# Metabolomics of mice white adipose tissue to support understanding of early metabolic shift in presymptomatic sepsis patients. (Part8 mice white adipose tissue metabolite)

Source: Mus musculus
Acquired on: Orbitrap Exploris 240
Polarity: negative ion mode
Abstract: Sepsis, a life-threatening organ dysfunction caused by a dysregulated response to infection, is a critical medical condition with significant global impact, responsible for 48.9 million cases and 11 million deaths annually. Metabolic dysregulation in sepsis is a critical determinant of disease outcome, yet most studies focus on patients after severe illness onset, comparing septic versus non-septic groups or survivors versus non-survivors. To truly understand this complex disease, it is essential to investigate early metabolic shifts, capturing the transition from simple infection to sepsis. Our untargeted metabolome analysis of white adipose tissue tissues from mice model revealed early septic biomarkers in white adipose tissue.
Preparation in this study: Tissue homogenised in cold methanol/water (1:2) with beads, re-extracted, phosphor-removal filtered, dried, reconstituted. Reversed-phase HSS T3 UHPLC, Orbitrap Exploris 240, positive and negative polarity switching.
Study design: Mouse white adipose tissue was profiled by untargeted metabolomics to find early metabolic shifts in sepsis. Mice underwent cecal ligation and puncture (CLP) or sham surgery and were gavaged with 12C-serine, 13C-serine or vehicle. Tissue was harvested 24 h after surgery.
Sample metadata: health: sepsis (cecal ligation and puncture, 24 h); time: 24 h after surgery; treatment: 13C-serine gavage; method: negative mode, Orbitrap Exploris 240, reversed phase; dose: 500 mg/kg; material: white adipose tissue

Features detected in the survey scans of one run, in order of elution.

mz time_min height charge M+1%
403.200 6.76 1.1e5 - -
374.222 6.76 9.6e4 - -
516.268 6.76 8.2e4 - -
389.186 6.76 7.0e4 - -
448.170 6.76 6.8e4 - -
492.197 6.76 6.3e4 - -
227.004 6.76 6.2e4 - -
215.093 6.76 5.7e4 - -
648.282 6.76 4.5e4 - -
517.194 6.76 4.4e4 - -
414.181 6.76 4.4e4 - -
412.049 6.77 3.3e5 - -
100.934 6.77 3.0e5 - -
391.149 6.77 2.0e5 - -
521.182 6.77 1.5e5 1 39
377.080 6.77 1.2e5 - -
345.143 6.77 1.1e5 - -
514.288 6.77 8.1e4 - -
367.052 6.77 7.1e4 - -
403.028 6.77 6.3e4 - -
574.093 6.77 5.7e4 - -
404.017 6.77 5.2e4 - -
421.209 6.77 5.2e4 - -
445.068 6.77 4.8e4 - -
418.084 6.77 4.8e4 - -
634.321 6.77 4.6e4 - -
303.102 6.78 3.1e5 - -
427.256 6.78 2.1e5 - -
372.214 6.78 1.4e5 - -
159.066 6.78 1.2e5 - -
595.269 6.78 1.2e5 - -
271.076 6.78 1.2e5 - -
673.286 6.78 1.1e5 - -
677.425 6.78 8.5e4 1 52
387.941 6.78 8.5e4 - -
151.040 6.78 7.0e4 - -
617.316 6.78 6.1e4 - -
605.297 6.78 5.6e4 - -
203.092 6.78 4.5e4 - -
559.292 6.78 4.5e4 - -
